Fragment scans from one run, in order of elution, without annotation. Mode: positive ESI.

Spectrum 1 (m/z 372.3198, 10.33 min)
# Product m/z | Relative intensity
355.2697 | 0.578
354.3168 | 1.000
336.3456 | 0.359
330.0927 | 0.189
327.2362 | 0.264
316.1753 | 0.538
312.0656 | 0.194
300.2945 | 0.270
299.2296 | 0.137
283.3018 | 0.233

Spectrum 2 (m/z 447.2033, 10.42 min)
# Product m/z | Relative intensity
447.2036 | 1.000
430.3295 | 0.027
413.3040 | 0.021
391.1415 | 0.149
353.1858 | 0.242
335.0801 | 0.008
318.2415 | 0.007
297.1235 | 0.021
241.0599 | 0.010
165.0302 | 0.023

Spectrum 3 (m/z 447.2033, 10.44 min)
# Product m/z | Relative intensity
431.2428 | 0.066
430.3763 | 0.261
429.3592 | 0.080
392.2558 | 0.056
391.1544 | 1.000
353.2122 | 0.625
307.1980 | 0.051
297.1656 | 0.038
289.1056 | 0.131
141.0652 | 0.078

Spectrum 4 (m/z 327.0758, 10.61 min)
# Product m/z | Relative intensity
310.1925 | 0.036
309.1983 | 0.990
308.3505 | 0.036
267.0179 | 0.050
250.9416 | 0.206
223.0231 | 0.050
207.1193 | 0.027
205.0450 | 1.000
175.0653 | 0.031
104.9438 | 0.341

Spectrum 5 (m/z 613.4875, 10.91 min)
# Product m/z | Relative intensity
596.3860 | 0.685
595.5047 | 0.488
570.2621 | 0.227
553.4156 | 0.629
529.0875 | 0.328
527.4064 | 0.228
378.9724 | 0.292
358.1583 | 0.372
356.2410 | 0.375
318.1513 | 1.000

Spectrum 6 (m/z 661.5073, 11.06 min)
# Product m/z | Relative intensity
643.5901 | 0.608
587.5941 | 0.057
549.4329 | 0.062
523.2599 | 0.022
522.4257 | 1.000
474.4171 | 0.159

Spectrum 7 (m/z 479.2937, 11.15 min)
# Product m/z | Relative intensity
462.3129 | 0.358
461.3555 | 1.000
443.4405 | 0.155
434.6974 | 0.095
421.2697 | 0.208
419.3135 | 0.302
395.0963 | 0.104
394.1366 | 0.126
392.3926 | 0.142
351.4311 | 0.102

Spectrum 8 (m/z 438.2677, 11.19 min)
# Product m/z | Relative intensity
421.2959 | 1.000
420.3410 | 0.131
393.3266 | 0.058
378.2314 | 0.022
318.2570 | 0.151

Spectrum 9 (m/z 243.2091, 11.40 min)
# Product m/z | Relative intensity
215.1142 | 0.349
201.1081 | 0.462
187.0646 | 0.783
175.0993 | 0.188
173.0462 | 1.000
161.0518 | 0.358
159.0152 | 0.521
147.0075 | 0.263
145.0015 | 0.370
131.0045 | 0.307

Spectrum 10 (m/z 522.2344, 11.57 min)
# Product m/z | Relative intensity
513.9185 | 0.101
505.2072 | 0.534
504.4218 | 0.427
503.7017 | 0.198
478.1764 | 0.091
464.3055 | 0.079
462.1958 | 0.175
461.5076 | 0.096
449.1594 | 1.000
337.2072 | 0.157

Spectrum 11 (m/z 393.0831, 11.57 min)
# Product m/z | Relative intensity
393.0850 | 1.000
375.2453 | 0.058
374.2425 | 0.123
337.0226 | 0.576
309.1990 | 0.085
308.1960 | 0.275
239.0464 | 0.021
163.0150 | 0.023

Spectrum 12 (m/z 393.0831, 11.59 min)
# Product m/z | Relative intensity
376.2920 | 0.254
375.3086 | 0.621
374.3043 | 0.716
338.0461 | 0.023
337.0491 | 1.000
333.2903 | 0.031
309.2308 | 0.080
308.2053 | 0.150
294.2497 | 0.076
199.1925 | 0.025

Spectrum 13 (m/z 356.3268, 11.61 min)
# Product m/z | Relative intensity
339.1937 | 0.816
338.2008 | 1.000
320.3441 | 0.381
318.2815 | 0.180
310.3550 | 0.138
300.2587 | 0.343
286.2923 | 0.129
269.1947 | 0.173
268.1115 | 0.254
256.1609 | 0.209

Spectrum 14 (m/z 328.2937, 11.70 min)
# Product m/z | Relative intensity
326.2033 | 0.153
311.2364 | 0.207
310.3105 | 0.125
310.1587 | 0.050
292.2233 | 1.000
226.8853 | 0.145
208.1205 | 0.069
164.9206 | 0.049
105.0333 | 0.087
98.9833 | 0.106

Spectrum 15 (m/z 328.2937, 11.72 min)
# Product m/z | Relative intensity
311.2327 | 0.659
310.2625 | 0.434
296.1530 | 0.089
293.2969 | 0.111
292.1738 | 1.000
268.1907 | 0.080
253.0558 | 0.288
251.0569 | 0.104
209.0360 | 0.189
208.1347 | 0.106

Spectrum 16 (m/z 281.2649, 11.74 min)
# Product m/z | Relative intensity
264.2247 | 1.000
263.2249 | 0.511
246.2010 | 0.397
245.2161 | 0.203
185.1046 | 0.026
180.1567 | 0.025
170.1291 | 0.025
166.0934 | 0.028
165.0979 | 0.034
156.0774 | 0.026

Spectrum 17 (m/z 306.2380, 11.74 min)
# Product m/z | Relative intensity
306.2388 | 1.000
288.2302 | 0.011
223.1071 | 0.007
222.1223 | 0.014

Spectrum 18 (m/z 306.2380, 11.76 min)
# Product m/z | Relative intensity
289.1833 | 0.603
288.1878 | 1.000
274.1644 | 0.087
271.3120 | 0.289
270.2985 | 0.092
265.1133 | 0.070
252.3169 | 0.923
247.2596 | 0.094
223.1978 | 0.156
222.1452 | 0.090

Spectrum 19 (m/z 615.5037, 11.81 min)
# Product m/z | Relative intensity
599.4749 | 0.147
598.3755 | 0.240
597.3958 | 0.556
580.0607 | 0.123
555.2420 | 0.312
531.2886 | 0.210
502.4308 | 0.143
320.3160 | 1.000
319.3331 | 0.156
318.3010 | 0.287

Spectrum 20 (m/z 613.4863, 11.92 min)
# Product m/z | Relative intensity
601.8266 | 0.035
596.4014 | 0.134
595.4354 | 0.060
553.4205 | 0.061
528.2863 | 0.043
527.2872 | 0.029
358.1229 | 0.035
357.1276 | 0.066
356.2211 | 0.044
318.2491 | 1.000

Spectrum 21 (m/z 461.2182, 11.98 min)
# Product m/z | Relative intensity
461.2195 | 1.000
405.1567 | 0.107
353.1861 | 0.254
348.2886 | 0.009
297.1241 | 0.018
241.0597 | 0.009
165.0305 | 0.029
164.9205 | 0.009
140.1432 | 0.010
128.9526 | 0.009

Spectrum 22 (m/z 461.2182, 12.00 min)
# Product m/z | Relative intensity
443.3225 | 0.162
406.1618 | 0.093
405.1516 | 0.831
401.0981 | 0.054
354.2529 | 0.152
353.1642 | 1.000
349.2924 | 0.112
348.3400 | 0.180
321.3462 | 0.073
297.2005 | 0.042

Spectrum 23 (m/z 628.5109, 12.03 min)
# Product m/z | Relative intensity
611.4571 | 0.071
517.4435 | 0.211
516.4573 | 1.000
515.4305 | 0.064
490.4737 | 0.072
489.4588 | 0.171
474.5548 | 0.058
377.2698 | 0.035
341.3541 | 0.028
140.0431 | 0.055

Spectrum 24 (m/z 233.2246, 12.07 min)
# Product m/z | Relative intensity
215.1682 | 1.000
205.1525 | 0.359
191.2073 | 0.430
187.2108 | 0.322
177.0643 | 0.633
163.1353 | 0.464
151.1627 | 0.210
148.9937 | 0.368
135.0298 | 0.556
123.0962 | 0.223

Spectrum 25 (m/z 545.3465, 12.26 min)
# Product m/z | Relative intensity
528.6087 | 0.366
527.4952 | 1.000
509.3045 | 0.193
502.0683 | 0.213
501.1633 | 0.191
487.3011 | 0.202
484.7247 | 0.230
460.7357 | 0.238
459.8045 | 0.426
447.3584 | 0.178

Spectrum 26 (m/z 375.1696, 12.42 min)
# Product m/z | Relative intensity
375.1708 | 0.980
319.1083 | 1.000
263.0460 | 0.264

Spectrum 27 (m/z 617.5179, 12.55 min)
# Product m/z | Relative intensity
600.6318 | 0.381
599.3748 | 0.189
574.3880 | 0.080
559.3696 | 0.194
557.4590 | 0.100
541.7971 | 0.091
533.3316 | 0.073
532.3170 | 0.187
321.2266 | 0.096
320.2854 | 1.000

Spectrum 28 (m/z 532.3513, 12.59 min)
# Product m/z | Relative intensity
515.3392 | 0.184
487.2868 | 1.000
486.5343 | 0.069
431.1765 | 0.294

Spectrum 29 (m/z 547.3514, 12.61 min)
# Product m/z | Relative intensity
536.3547 | 0.117
530.3866 | 0.356
529.3813 | 0.488
488.3045 | 0.131
487.3217 | 1.000
465.2671 | 0.126
462.1563 | 0.146
362.3332 | 0.448
320.2817 | 0.144
249.8902 | 0.125

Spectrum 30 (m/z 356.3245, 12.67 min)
# Product m/z | Relative intensity
356.3243 | 0.197
339.2188 | 0.389
338.2340 | 0.925
318.2630 | 1.000
311.2914 | 0.111
300.2726 | 0.191
284.2781 | 0.364
268.0699 | 0.131
234.1463 | 0.260
233.1733 | 0.230

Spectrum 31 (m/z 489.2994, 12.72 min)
# Product m/z | Relative intensity
433.2385 | 0.098
432.2393 | 0.033
377.1765 | 1.000
376.1740 | 0.623
375.1699 | 0.101
321.1138 | 0.201
320.1111 | 0.194
319.1086 | 0.071
264.0500 | 0.022
128.9529 | 0.025

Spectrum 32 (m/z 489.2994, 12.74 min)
# Product m/z | Relative intensity
472.4076 | 0.032
471.3416 | 0.029
433.2725 | 1.000
432.3072 | 0.304
431.2940 | 0.037
377.2675 | 0.120
376.1830 | 0.082

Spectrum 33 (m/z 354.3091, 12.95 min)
# Product m/z | Relative intensity
337.3396 | 0.209
336.3071 | 0.210
319.2098 | 0.031
318.2453 | 1.000
309.2709 | 0.030
294.2115 | 0.040
269.1168 | 0.033
267.0498 | 0.059
175.0290 | 0.323
102.9961 | 0.665

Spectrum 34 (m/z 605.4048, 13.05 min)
# Product m/z | Relative intensity
588.3953 | 0.034
587.4066 | 0.021
547.3961 | 1.000
546.4038 | 0.159
509.3192 | 0.051
267.2464 | 0.031
265.2087 | 0.088

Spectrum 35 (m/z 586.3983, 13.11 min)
# Product m/z | Relative intensity
569.4473 | 0.975
568.4885 | 0.517
526.4066 | 0.527
525.4413 | 0.138
523.4094 | 0.139
487.3214 | 1.000
431.3069 | 0.200
387.4053 | 0.302
219.1252 | 0.155
195.0044 | 0.169

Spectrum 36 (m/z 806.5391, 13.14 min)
# Product m/z | Relative intensity
774.2262 | 0.039
719.4566 | 0.224
634.6176 | 0.034
607.5506 | 0.145
509.2763 | 1.000
421.0584 | 0.040
409.9056 | 0.034
378.2806 | 0.031
320.2544 | 0.761
189.0804 | 0.039

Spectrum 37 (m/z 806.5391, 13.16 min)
# Product m/z | Relative intensity
788.5735 | 0.066
621.6591 | 0.028
607.6064 | 0.104
606.7560 | 0.034
509.3168 | 0.516
320.8257 | 0.020
320.2215 | 1.000

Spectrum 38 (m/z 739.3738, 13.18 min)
# Product m/z | Relative intensity
730.9136 | 0.114
722.1617 | 0.306
721.3571 | 0.520
680.2660 | 0.149
641.4738 | 0.443
545.4174 | 1.000
532.2732 | 0.122
470.2466 | 0.112
442.2975 | 0.174
253.1543 | 0.231

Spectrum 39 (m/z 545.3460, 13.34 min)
# Product m/z | Relative intensity
528.2531 | 0.132
527.3411 | 1.000
509.6175 | 0.145
487.3770 | 0.135
471.2338 | 0.204
445.4956 | 0.133
409.1112 | 0.170
381.1230 | 0.139
345.2176 | 0.132
326.2676 | 0.133

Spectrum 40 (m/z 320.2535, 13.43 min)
# Product m/z | Relative intensity
303.2510 | 0.024
302.2910 | 0.082
285.1741 | 0.021
264.0208 | 1.000
263.0288 | 0.443

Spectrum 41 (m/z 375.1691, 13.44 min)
# Product m/z | Relative intensity
375.1710 | 0.580
319.1083 | 1.000
263.0460 | 0.454

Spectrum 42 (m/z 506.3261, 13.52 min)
# Product m/z | Relative intensity
489.3020 | 0.708
433.2392 | 1.000
432.2360 | 0.337
431.2330 | 0.024
377.1765 | 0.622
376.1740 | 0.380
375.1728 | 0.065
321.1832 | 0.035
191.1423 | 0.113
189.1280 | 0.030

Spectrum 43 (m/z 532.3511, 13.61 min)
# Product m/z | Relative intensity
488.2979 | 0.056
432.2362 | 0.305
431.2324 | 0.081
376.1741 | 1.000
375.1707 | 0.498
339.2874 | 0.026
320.1109 | 0.099
319.1078 | 0.095
195.0024 | 0.067
128.9529 | 0.022

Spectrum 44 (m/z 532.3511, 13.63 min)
# Product m/z | Relative intensity
516.3796 | 0.063
515.4146 | 0.035
488.3210 | 1.000
487.4558 | 0.133
432.2481 | 0.225
431.2930 | 0.058
194.9162 | 0.028

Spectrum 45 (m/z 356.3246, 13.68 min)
# Product m/z | Relative intensity
328.6746 | 0.122
320.2922 | 0.139
320.2573 | 0.135
318.2389 | 1.000
286.0088 | 0.160
267.9974 | 0.244
234.1195 | 0.234
181.7837 | 0.126
103.0502 | 0.121
99.0492 | 0.114

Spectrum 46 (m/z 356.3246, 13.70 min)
# Product m/z | Relative intensity
339.2731 | 0.432
338.2740 | 0.793
320.3112 | 0.154
318.2803 | 1.000
314.2539 | 0.151
313.2587 | 0.177
284.2734 | 0.164
255.2192 | 0.172
234.2849 | 0.160
199.1838 | 0.151

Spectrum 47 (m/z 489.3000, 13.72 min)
# Product m/z | Relative intensity
433.2394 | 0.200
432.2374 | 0.066
377.2516 | 0.025
377.1765 | 1.000
376.1739 | 0.677
375.1708 | 0.107
321.1144 | 0.138
320.1117 | 0.139
319.1070 | 0.042

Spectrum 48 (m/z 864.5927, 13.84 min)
# Product m/z | Relative intensity
847.7618 | 0.439
846.6569 | 0.354
806.5450 | 0.757
801.3219 | 0.201
777.7302 | 0.263
766.8961 | 0.203
763.6795 | 0.226
679.7163 | 1.000
567.4479 | 0.583
509.4529 | 0.257

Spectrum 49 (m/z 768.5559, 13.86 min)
# Product m/z | Relative intensity
489.3022 | 0.046
488.2981 | 0.056
433.2394 | 0.252
432.2362 | 0.415
431.2330 | 0.196
377.1767 | 0.482
376.1742 | 1.000
375.1707 | 0.612
320.1113 | 0.079
319.1075 | 0.067

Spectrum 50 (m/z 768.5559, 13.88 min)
# Product m/z | Relative intensity
489.3295 | 0.897
488.3491 | 1.000
487.3621 | 0.436
433.2658 | 0.167
432.2699 | 0.274
431.2205 | 0.144
376.2692 | 0.070
375.2257 | 0.053
281.2513 | 0.043
280.2994 | 0.040

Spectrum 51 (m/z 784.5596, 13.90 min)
# Product m/z | Relative intensity
767.5545 | 0.596
766.5192 | 1.000
725.6341 | 0.307
724.4937 | 0.395
699.4649 | 0.324
697.5336 | 0.511
298.2465 | 0.468
297.3358 | 0.480
296.2333 | 0.680
208.0131 | 0.377

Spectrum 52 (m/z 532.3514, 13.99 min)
# Product m/z | Relative intensity
532.3492 | 0.049
487.2955 | 0.327
431.2328 | 0.865
375.1707 | 1.000
319.1087 | 0.047

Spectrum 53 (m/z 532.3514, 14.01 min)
# Product m/z | Relative intensity
515.3701 | 0.065
487.3310 | 1.000
486.4419 | 0.039
431.2269 | 0.247

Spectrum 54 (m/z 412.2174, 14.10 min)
# Product m/z | Relative intensity
395.3423 | 0.023
394.2749 | 0.032
369.1916 | 0.128
357.1805 | 0.052
356.1678 | 1.000
355.1740 | 0.329
352.2791 | 0.020
313.2196 | 0.086

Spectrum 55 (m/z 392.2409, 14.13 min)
# Product m/z | Relative intensity
392.2429 | 1.000
374.2463 | 0.028
366.8951 | 0.015
349.6899 | 0.014
327.8752 | 0.014
308.1857 | 0.544
307.1833 | 0.287
306.1798 | 0.110
124.8709 | 0.014
100.0608 | 0.013

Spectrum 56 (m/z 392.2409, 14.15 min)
# Product m/z | Relative intensity
374.2706 | 1.000
364.2643 | 0.037
363.2957 | 0.029
309.1645 | 0.096
308.1716 | 0.901
307.1772 | 0.769
306.1862 | 0.228
290.1779 | 0.217
289.2185 | 0.074
224.0843 | 0.025

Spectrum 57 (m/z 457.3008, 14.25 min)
# Product m/z | Relative intensity
448.9732 | 0.101
448.2319 | 0.104
440.3650 | 0.274
439.2879 | 0.771
422.3918 | 0.088
411.4183 | 0.139
399.2566 | 1.000
397.3130 | 0.133
295.0779 | 0.069
156.1851 | 0.093

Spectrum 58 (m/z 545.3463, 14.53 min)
# Product m/z | Relative intensity
545.3397 | 1.000
528.3611 | 0.554
527.3309 | 0.483
509.4449 | 0.141
501.3571 | 0.152
485.2468 | 0.252
484.2206 | 0.298
441.3772 | 0.202
266.2167 | 0.239
207.9016 | 0.148

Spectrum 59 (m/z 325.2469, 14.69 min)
# Product m/z | Relative intensity
308.2405 | 0.206
307.2062 | 1.000
294.2460 | 0.264
290.2184 | 0.657
289.2272 | 0.121
277.2051 | 0.051
264.1505 | 0.072
247.1854 | 0.052
229.0969 | 0.060
205.0710 | 0.134

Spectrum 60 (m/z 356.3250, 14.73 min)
# Product m/z | Relative intensity
320.2548 | 1.000
318.2398 | 0.037
313.1523 | 0.077
309.8107 | 0.033
286.0094 | 0.045
271.1826 | 0.131
266.1827 | 0.031
231.0774 | 0.042
227.2623 | 0.028
103.0728 | 0.029

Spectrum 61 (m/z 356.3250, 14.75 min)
# Product m/z | Relative intensity
339.2942 | 0.208
338.3433 | 0.205
321.2686 | 0.045
320.2563 | 1.000
318.3640 | 0.042
313.2299 | 0.243
300.2589 | 0.051
271.2549 | 0.097
227.1010 | 0.156
217.1934 | 0.043

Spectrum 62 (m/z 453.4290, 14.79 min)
# Product m/z | Relative intensity
436.4232 | 0.160
435.3249 | 0.317
395.2399 | 0.073
393.2246 | 0.055
365.4310 | 0.049
312.2550 | 0.178
228.1473 | 0.542
227.1261 | 1.000
226.1908 | 0.500
192.1309 | 0.062

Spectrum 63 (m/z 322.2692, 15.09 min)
# Product m/z | Relative intensity
305.2214 | 1.000
304.2346 | 0.539
303.2509 | 0.181
290.1129 | 0.083
287.2785 | 0.120
263.2422 | 0.081
262.1038 | 0.054
224.1748 | 0.145
207.1652 | 0.097
198.2072 | 0.065

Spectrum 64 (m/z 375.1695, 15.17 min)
# Product m/z | Relative intensity
375.1706 | 0.982
319.1082 | 1.000
263.0458 | 0.255
255.2309 | 0.021

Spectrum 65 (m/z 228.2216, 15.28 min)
# Product m/z | Relative intensity
211.1957 | 0.933
193.1854 | 1.000
107.8504 | 0.243

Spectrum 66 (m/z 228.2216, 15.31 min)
# Product m/z | Relative intensity
211.1572 | 1.000
210.1862 | 0.179
193.1538 | 0.420
192.1512 | 0.082
191.1739 | 0.085

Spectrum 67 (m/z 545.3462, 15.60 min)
# Product m/z | Relative intensity
528.3385 | 0.044
527.3567 | 0.829
526.3575 | 0.245
486.4457 | 0.033
485.2353 | 0.061
460.6786 | 0.045
459.7873 | 0.045
266.1322 | 0.073
184.9849 | 0.164
183.9675 | 1.000

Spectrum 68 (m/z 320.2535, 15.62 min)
# Product m/z | Relative intensity
320.2515 | 1.000
303.1940 | 0.053
302.1503 | 0.094
285.2639 | 0.018
264.9424 | 0.016
264.0054 | 0.632
263.0107 | 0.184
234.8387 | 0.015
198.2511 | 0.018
197.1147 | 0.013

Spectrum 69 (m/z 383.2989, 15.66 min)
# Product m/z | Relative intensity
365.3042 | 1.000
347.3898 | 0.099
327.1928 | 0.115
323.2710 | 0.151
320.2903 | 0.104
311.2331 | 0.179
293.1530 | 0.111
261.1161 | 0.429
251.2499 | 0.102
165.0662 | 0.094

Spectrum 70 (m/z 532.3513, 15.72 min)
# Product m/z | Relative intensity
532.3507 | 0.183
487.2953 | 0.187
431.2325 | 0.659
375.1704 | 1.000
319.1083 | 0.055

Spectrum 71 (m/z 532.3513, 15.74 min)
# Product m/z | Relative intensity
487.2571 | 1.000
431.2386 | 0.227

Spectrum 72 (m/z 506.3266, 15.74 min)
# Product m/z | Relative intensity
489.3016 | 0.559
433.2390 | 1.000
432.2354 | 0.290
377.1765 | 0.750
376.1736 | 0.443
375.1704 | 0.065
265.2512 | 0.046
184.8887 | 0.036
155.0103 | 0.060
128.9529 | 0.031

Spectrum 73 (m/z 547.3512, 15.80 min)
# Product m/z | Relative intensity
538.5756 | 0.030
530.4078 | 1.000
529.3376 | 0.132
505.3475 | 0.225
488.4933 | 0.031
487.3658 | 0.181
486.3645 | 0.021
207.9212 | 0.076

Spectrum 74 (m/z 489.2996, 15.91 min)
# Product m/z | Relative intensity
433.2389 | 0.169
432.2351 | 0.045
377.1765 | 1.000
376.1740 | 0.646
375.1713 | 0.098
321.1136 | 0.145
320.1116 | 0.132
319.1075 | 0.040
210.1092 | 0.096

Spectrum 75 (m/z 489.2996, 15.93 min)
# Product m/z | Relative intensity
433.2825 | 1.000
432.3100 | 0.317
431.3939 | 0.031
377.2039 | 0.135
376.2029 | 0.077

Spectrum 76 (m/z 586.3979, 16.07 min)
# Product m/z | Relative intensity
569.6104 | 0.242
568.6342 | 0.132
545.2715 | 0.092
544.3049 | 0.089
530.2464 | 0.124
527.2763 | 0.088
526.2665 | 0.680
525.3414 | 0.136
487.3076 | 1.000
431.1577 | 0.151

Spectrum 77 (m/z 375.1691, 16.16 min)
# Product m/z | Relative intensity
375.1708 | 0.603
319.1082 | 1.000
263.0459 | 0.451

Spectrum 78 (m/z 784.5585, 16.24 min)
# Product m/z | Relative intensity
767.5826 | 0.039
766.5156 | 0.504
765.3568 | 0.028
728.5265 | 0.396
487.2758 | 0.171
298.2094 | 1.000
281.2666 | 0.055
280.2221 | 0.078
263.2182 | 0.047
245.1552 | 0.035

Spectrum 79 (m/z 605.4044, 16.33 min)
# Product m/z | Relative intensity
588.5029 | 0.032
587.4935 | 0.048
547.4243 | 1.000
546.4093 | 0.189
545.3908 | 0.033
520.2576 | 0.024
509.4490 | 0.106
267.2005 | 0.027
265.2801 | 0.068
247.2412 | 0.027

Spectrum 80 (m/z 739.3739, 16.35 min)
# Product m/z | Relative intensity
722.6911 | 0.460
721.6158 | 0.690
708.2961 | 0.446
703.5018 | 0.576
695.3493 | 1.000
679.4268 | 0.685
661.6984 | 0.577
653.9846 | 0.597
545.5445 | 0.721
487.3486 | 0.433

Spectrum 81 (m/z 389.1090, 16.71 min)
# Product m/z | Relative intensity
371.2686 | 0.589
353.7945 | 0.425
333.1013 | 0.677
269.2472 | 0.953
206.9768 | 0.449
153.1708 | 0.433
132.0043 | 0.410
128.9520 | 1.000
110.9452 | 0.420
109.1007 | 0.411

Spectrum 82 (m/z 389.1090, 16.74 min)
# Product m/z | Relative intensity
372.3704 | 0.136
371.2715 | 1.000
370.4063 | 0.054
353.3124 | 0.127
347.4114 | 0.058
333.1196 | 0.326
331.1666 | 0.131
329.2279 | 0.127
269.2159 | 0.129
123.0107 | 0.071

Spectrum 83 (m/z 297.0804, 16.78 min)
# Product m/z | Relative intensity
281.0559 | 1.000
280.2559 | 0.306
279.2528 | 0.869
262.2768 | 0.067
261.2655 | 0.143
219.1118 | 0.177
181.2156 | 0.034
151.1899 | 0.045
123.0447 | 0.032
109.0601 | 0.031

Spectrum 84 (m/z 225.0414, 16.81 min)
# Product m/z | Relative intensity
209.0724 | 0.575
208.1089 | 0.189
207.1048 | 1.000
189.1557 | 0.131
183.0393 | 0.207
179.1720 | 0.180
169.1287 | 0.080
165.0792 | 0.149
151.1964 | 0.090
123.0688 | 0.114

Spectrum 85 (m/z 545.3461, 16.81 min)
# Product m/z | Relative intensity
480.9092 | 0.057
463.7426 | 0.048
423.8214 | 0.055
356.9522 | 0.051
185.0764 | 0.156
184.0726 | 1.000
141.0055 | 0.050
128.9530 | 0.080
119.1121 | 0.043
104.1062 | 0.312

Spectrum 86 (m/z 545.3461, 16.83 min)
# Product m/z | Relative intensity
528.3334 | 0.154
527.4034 | 0.498
489.2623 | 0.049
488.1702 | 0.050
485.2385 | 1.000
460.3704 | 0.051
459.3448 | 0.144
441.3931 | 0.252
207.9579 | 0.075
184.1012 | 0.087

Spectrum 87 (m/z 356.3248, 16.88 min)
# Product m/z | Relative intensity
339.4020 | 0.204
338.4023 | 0.539
320.3062 | 1.000
314.9922 | 0.085
310.1819 | 0.062
300.2494 | 0.092
296.2780 | 0.138
283.2955 | 0.074
282.2645 | 0.067
268.0986 | 0.137

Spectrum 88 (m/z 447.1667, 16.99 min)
# Product m/z | Relative intensity
431.1830 | 0.148
429.3714 | 0.207
391.1624 | 0.802
335.1630 | 1.000
307.1931 | 0.139
289.0507 | 0.298
279.2014 | 0.183
271.2139 | 0.123
259.0475 | 0.202
141.0272 | 0.276

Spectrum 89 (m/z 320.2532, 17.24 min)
# Product m/z | Relative intensity
320.2575 | 1.000
303.3287 | 0.381
302.2147 | 0.563
285.2969 | 0.113
264.1364 | 0.209
261.0913 | 0.074
243.1199 | 0.163
238.9763 | 0.082
236.1281 | 0.075
165.0832 | 0.081

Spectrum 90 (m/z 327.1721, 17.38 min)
# Product m/z | Relative intensity
309.1842 | 0.440
299.2537 | 0.068
292.2922 | 0.075
284.3348 | 0.115
267.1536 | 0.077
250.9526 | 0.364
248.9018 | 0.055
221.1410 | 0.051
207.0477 | 1.000
175.0689 | 0.062

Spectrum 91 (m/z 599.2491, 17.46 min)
# Product m/z | Relative intensity
599.2513 | 0.365
543.1884 | 1.000
487.1259 | 0.153
369.1808 | 0.172
313.1188 | 0.497
283.1081 | 0.092
227.0451 | 0.036
184.0726 | 0.119
181.0253 | 0.050
175.0150 | 0.028

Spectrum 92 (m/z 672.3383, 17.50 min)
# Product m/z | Relative intensity
655.4991 | 0.432
654.3028 | 0.189
628.2313 | 0.081
617.3265 | 1.000
613.2858 | 0.081
612.3721 | 0.067
588.1357 | 0.068
561.2607 | 0.060
552.3124 | 0.049
397.2181 | 0.047

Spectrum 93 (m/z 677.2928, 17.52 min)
# Product m/z | Relative intensity
659.5698 | 0.139
658.6909 | 0.106
622.2532 | 0.307
621.3167 | 1.000
619.3648 | 0.164
617.4260 | 0.138
592.2359 | 0.132
565.5023 | 0.075
471.1982 | 0.187
352.2165 | 0.082

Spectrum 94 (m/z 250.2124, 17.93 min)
# Product m/z | Relative intensity
233.1241 | 1.000
232.1088 | 0.457
215.2174 | 0.260
208.1149 | 0.333
204.2051 | 0.177
194.2035 | 0.149
193.2267 | 0.172
192.1680 | 0.162
123.1317 | 0.198
95.0559 | 0.133

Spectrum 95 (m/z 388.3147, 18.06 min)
# Product m/z | Relative intensity
388.3152 | 1.000
368.1512 | 0.097
269.2469 | 0.283
251.0856 | 0.091
226.9034 | 0.091
201.1229 | 0.097
185.2332 | 0.076
164.0541 | 0.075
141.0872 | 0.084
128.9526 | 0.183

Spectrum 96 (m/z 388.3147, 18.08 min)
# Product m/z | Relative intensity
371.2248 | 1.000
370.3015 | 0.371
353.3632 | 0.094
333.3025 | 0.127
332.4055 | 0.119
331.1683 | 0.080
329.0766 | 0.103
328.2508 | 0.154
304.0755 | 0.078
269.2778 | 0.172

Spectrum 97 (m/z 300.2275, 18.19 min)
# Product m/z | Relative intensity
300.2313 | 1.000
283.1949 | 0.115
282.2391 | 0.967
281.2032 | 0.161
265.3279 | 0.023
264.2270 | 0.064
246.0865 | 0.055
245.1949 | 0.024
228.1303 | 0.486
227.1029 | 0.360

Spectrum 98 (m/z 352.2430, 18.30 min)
# Product m/z | Relative intensity
335.3206 | 0.773
334.2827 | 1.000
317.3911 | 0.149
316.2433 | 0.278
306.3445 | 0.428
292.1492 | 0.405
210.1871 | 0.378
194.1233 | 0.541
193.1401 | 0.157
165.1204 | 0.324

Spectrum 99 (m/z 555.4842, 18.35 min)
# Product m/z | Relative intensity
547.0905 | 0.055
539.5126 | 0.052
538.4144 | 0.164
537.2974 | 0.144
497.3175 | 0.055
415.3001 | 0.094
328.1786 | 0.080
278.2034 | 1.000
261.1546 | 0.348
243.1125 | 0.189

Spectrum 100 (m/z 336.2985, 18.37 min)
# Product m/z | Relative intensity
319.2831 | 0.183
318.2675 | 1.000
301.3421 | 0.094
300.2290 | 0.094
294.3045 | 0.171
280.3351 | 0.132
278.0967 | 0.068
248.2667 | 0.078
209.1163 | 0.104
134.9446 | 0.074

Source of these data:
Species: Homo sapiens
MS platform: LTQ Orbitrap Velos
Study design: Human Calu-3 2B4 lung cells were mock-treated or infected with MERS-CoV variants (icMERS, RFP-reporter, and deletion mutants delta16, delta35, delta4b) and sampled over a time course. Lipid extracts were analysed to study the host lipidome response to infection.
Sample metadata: treatment: icMERS-CoV infection; time: 3 hours; material: Calu-3 2B4 cells; method: lipidomics, positive mode
Title: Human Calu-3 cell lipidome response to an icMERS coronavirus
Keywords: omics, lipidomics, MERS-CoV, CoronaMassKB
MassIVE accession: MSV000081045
